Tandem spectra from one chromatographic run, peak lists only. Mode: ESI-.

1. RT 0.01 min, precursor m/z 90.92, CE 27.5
90.94,10000 88.97,239 71.01,582 58.97,424

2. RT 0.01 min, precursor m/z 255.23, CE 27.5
255.10,3772 246.86,365 240.01,279 237.92,1892 236.86,10000 234.43,515 232.87,740 229.46,975 226.13,535 222.85,1910 212.15,203 210.87,2109 199.97,214 192.23,383 179.07,235 169.16,300 157.14,353 142.99,364 136.76,959 81.08,300

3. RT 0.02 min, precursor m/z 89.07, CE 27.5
88.94,10000 88.00,786

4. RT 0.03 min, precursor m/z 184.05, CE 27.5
175.30,2607 166.99,400 165.96,482 165.08,3909 157.00,202 153.10,294 141.08,3408 140.21,304 139.04,8833 136.83,1223 133.12,271 126.14,211 125.03,389 123.21,294 120.86,259 113.01,706 111.13,803 109.04,661 100.93,614 97.06,837 92.01,1171 88.93,10000 86.15,392 68.98,1151 56.84,501

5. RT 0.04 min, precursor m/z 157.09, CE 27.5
157.03,10000 140.09,73 139.07,671 137.91,200 128.94,53 128.20,110 126.93,179 114.20,204 112.98,731 100.97,119 82.99,74

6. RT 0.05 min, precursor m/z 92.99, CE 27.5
93.03,10000

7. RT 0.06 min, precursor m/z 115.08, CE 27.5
115.01,10000 96.94,67 86.98,74 71.06,71

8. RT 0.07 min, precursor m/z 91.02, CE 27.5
90.95,10000 88.90,400 70.98,724 58.98,587

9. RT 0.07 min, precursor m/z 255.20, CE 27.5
255.42,10000 246.83,223 245.88,340 245.00,970 243.01,545 237.87,807 236.90,7559 235.83,2023 233.78,507 212.03,370 211.26,1039 210.11,316 207.59,222 193.10,333 192.06,878 180.95,175 179.95,574 154.16,1025 123.33,197 113.14,202 111.15,479

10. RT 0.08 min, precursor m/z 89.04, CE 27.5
88.96,10000 87.96,592

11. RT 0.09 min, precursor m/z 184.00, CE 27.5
175.08,685 169.07,538 166.90,453 165.94,1870 164.97,7720 156.98,1628 154.96,620 153.17,720 141.11,1633 140.08,2480 139.16,10000 138.55,1427 125.06,619 116.04,595 112.96,279 111.00,529 110.15,1854 109.05,735 101.09,1866 98.03,381 95.16,383 88.96,9795 84.98,310 72.89,399 69.00,923 63.69,339

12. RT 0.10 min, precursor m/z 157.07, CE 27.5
157.06,10000 138.88,439 137.96,77 114.57,138 112.97,1168 110.95,86 100.96,127 95.07,89

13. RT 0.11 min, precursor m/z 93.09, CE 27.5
92.89,10000

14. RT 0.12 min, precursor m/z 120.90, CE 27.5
120.92,10000 92.86,109 77.05,224

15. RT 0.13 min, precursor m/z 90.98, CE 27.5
91.04,10000 89.03,356 71.01,894 58.80,668

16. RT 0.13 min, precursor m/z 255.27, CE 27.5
255.21,3997 245.80,1141 240.11,280 237.92,953 236.95,10000 236.09,2108 233.93,273 230.03,325 225.96,306 225.11,298 212.25,336 210.94,576 195.13,510 193.21,696 179.26,431 136.87,234 113.01,226 111.02,428

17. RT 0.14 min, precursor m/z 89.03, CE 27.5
88.94,10000 70.94,61

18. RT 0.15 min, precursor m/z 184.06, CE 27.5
167.09,808 165.96,1160 165.06,2832 161.00,706 156.11,220 155.15,1164 153.12,609 140.96,1151 140.31,1236 139.15,10000 124.93,589 121.14,1396 108.99,356 101.95,260 100.87,392 96.84,392 95.28,402 89.10,3665 68.82,348 57.11,513

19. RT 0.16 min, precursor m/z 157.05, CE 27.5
157.02,10000 141.92,58 139.01,501 138.12,119 128.16,160 112.87,1138 112.22,101 110.85,52 101.12,124 94.94,51

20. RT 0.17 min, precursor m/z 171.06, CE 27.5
171.04,10000 154.10,231 153.10,2219 151.95,292 141.03,119 128.15,161 127.09,3599 126.00,644 125.13,96 113.03,75 112.06,163 109.07,96 96.65,113 58.21,240

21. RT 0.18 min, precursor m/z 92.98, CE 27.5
92.97,10000

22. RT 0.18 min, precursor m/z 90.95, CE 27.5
90.92,10000 88.91,316 71.03,553 58.91,512

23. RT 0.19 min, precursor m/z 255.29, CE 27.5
254.98,5312 245.54,209 241.09,783 239.02,439 237.98,322 236.85,10000 212.26,395 210.85,318 192.13,250 183.30,264 123.06,341 116.13,438

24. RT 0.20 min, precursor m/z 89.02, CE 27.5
88.99,10000 70.94,167 58.98,91

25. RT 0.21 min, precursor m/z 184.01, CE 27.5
167.42,383 166.00,762 165.05,8384 155.78,398 155.04,1158 153.96,751 142.01,472 140.87,1949 139.99,2773 138.96,10000 137.96,768 137.17,551 132.96,395 125.32,275 121.11,1241 113.08,1802 110.96,1144 108.95,1882 101.07,1892 95.28,290 92.84,927 88.92,6602 72.93,648 68.94,1035

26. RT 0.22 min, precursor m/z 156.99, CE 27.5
157.16,10000 139.08,236 128.00,61 127.18,106 113.00,1116 111.95,111 111.03,96 101.08,54 85.01,96

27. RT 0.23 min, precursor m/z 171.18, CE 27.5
171.10,10000 154.16,245 153.00,2256 143.87,459 128.29,157 127.03,1979 126.14,182 125.23,942 113.07,178 111.06,83 108.79,181 100.96,65 76.91,136 74.97,65

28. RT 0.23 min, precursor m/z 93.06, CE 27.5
92.87,10000 74.99,55

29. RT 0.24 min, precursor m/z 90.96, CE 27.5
90.87,10000 88.98,229 70.97,529 58.97,525

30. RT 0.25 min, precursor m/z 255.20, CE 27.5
255.18,3601 247.08,562 246.25,247 245.57,1038 238.72,404 237.95,607 236.95,10000 236.03,1014 231.93,1064 228.27,212 226.99,312 223.93,252 211.06,1262 199.05,422 195.08,206 193.23,989 192.13,1080 155.11,224 153.98,286 143.26,212

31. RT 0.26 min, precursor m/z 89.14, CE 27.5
88.95,10000 88.07,595

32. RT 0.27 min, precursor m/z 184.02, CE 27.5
184.10,295 167.32,2700 165.89,922 165.03,5425 156.95,293 155.14,647 153.17,684 151.27,715 142.79,573 141.09,1030 139.73,812 139.09,10000 127.12,651 125.76,328 124.97,524 123.06,310 118.64,310 113.06,2786 108.99,278 100.99,1279 99.08,970 96.95,973 96.02,480 92.11,1158 88.86,5811 79.15,558 69.06,1146 56.95,569

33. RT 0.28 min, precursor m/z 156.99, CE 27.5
157.03,10000 139.02,452 137.82,58 127.96,131 127.21,214 115.09,69 112.95,1079 112.00,130 99.01,54 95.04,54 83.06,79 72.98,58

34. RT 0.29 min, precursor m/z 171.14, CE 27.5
171.16,10000 153.99,332 153.05,2612 151.99,579 143.17,145 142.10,99 140.98,94 126.93,2534 126.03,590 125.08,754 124.14,74 113.88,209 109.06,246 107.13,57 98.73,193 86.83,243 83.07,144 75.93,66 71.18,108

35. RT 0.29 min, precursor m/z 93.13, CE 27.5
92.87,10000

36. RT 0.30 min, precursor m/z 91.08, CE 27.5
91.03,10000 89.01,447 70.87,777 59.01,355

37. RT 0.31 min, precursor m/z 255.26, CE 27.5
255.12,4314 247.59,652 246.47,924 245.70,761 238.60,251 237.90,4060 236.90,10000 236.10,1110 228.79,715 211.13,822 111.13,578

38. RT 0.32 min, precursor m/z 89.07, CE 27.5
88.93,10000 70.95,57

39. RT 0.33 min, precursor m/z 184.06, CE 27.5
183.76,611 167.20,1805 166.07,3608 165.12,8032 157.20,793 156.21,772 155.29,406 152.79,487 151.12,1156 147.11,573 141.05,4404 139.93,1437 139.06,10000 131.98,536 126.99,728 124.93,466 123.03,3228 121.87,263 112.91,2430 109.04,993 101.02,2415 93.31,914 91.91,938 89.07,6855 70.78,678 69.50,285 68.85,987 57.21,284

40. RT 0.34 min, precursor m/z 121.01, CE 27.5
120.96,10000 92.91,70 76.98,115

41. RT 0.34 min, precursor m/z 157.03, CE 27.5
157.07,10000 139.06,529 138.13,204 117.07,69 113.96,137 113.04,416 112.00,163 111.05,60 82.95,75

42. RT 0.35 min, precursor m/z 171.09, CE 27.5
171.01,10000 154.16,879 153.00,1044 151.75,173 141.97,79 130.98,328 128.72,132 128.12,142 127.04,2566 126.00,642 125.01,760 113.03,253 111.06,74 109.24,195 98.97,107 95.11,84 87.25,111 72.65,184

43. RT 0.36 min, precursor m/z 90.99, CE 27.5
90.90,10000 88.91,394 70.95,754 58.95,529

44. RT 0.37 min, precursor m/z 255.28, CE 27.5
255.05,2428 246.76,329 245.99,398 238.81,375 237.99,1957 236.92,10000 236.14,1008 228.20,202 227.19,271 211.07,626 193.30,301 178.08,558 157.24,630

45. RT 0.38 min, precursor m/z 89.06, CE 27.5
89.05,10000 87.93,495

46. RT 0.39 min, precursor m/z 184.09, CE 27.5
167.14,1442 166.33,2064 165.08,6343 162.52,633 155.05,2332 152.94,588 150.98,1343 147.27,861 141.98,1461 141.10,3740 140.18,981 139.03,10000 137.27,2117 133.00,1187 123.12,923 119.14,295 115.21,242 113.00,400 109.03,1785 100.93,685 97.10,1510 92.94,349 92.04,630 89.04,4666 70.81,330 69.03,992 56.50,367

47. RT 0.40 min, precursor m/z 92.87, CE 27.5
92.89,10000

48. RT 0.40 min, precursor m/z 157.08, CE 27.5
157.13,10000 139.08,508 128.92,223 113.02,581 111.94,54 110.88,58 101.16,159 99.03,52 97.05,65

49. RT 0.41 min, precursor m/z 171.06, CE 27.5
171.09,10000 154.19,399 153.15,1769 143.11,64 141.04,308 127.81,289 127.08,3179 126.10,581 125.00,214 111.73,112 99.02,400 93.17,103 78.82,117 70.90,117 57.21,156

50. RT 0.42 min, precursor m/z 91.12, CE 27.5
90.89,10000 89.04,341 70.88,649 59.01,304

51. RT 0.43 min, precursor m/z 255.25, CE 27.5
255.23,4421 246.91,1068 245.87,287 238.12,1088 236.71,10000 233.44,1315 227.10,756 225.22,379 211.15,2009 210.07,606 162.89,386 125.32,206

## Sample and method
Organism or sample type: Rattus norvegicus
Mass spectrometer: Thermo Q Exactive Orbitrap
Method: negative mode, reversed phase C18-PFP
Material: brain tissue
Sample: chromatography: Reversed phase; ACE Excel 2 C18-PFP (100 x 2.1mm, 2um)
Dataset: Cocaine administration and withdrawal
Accession: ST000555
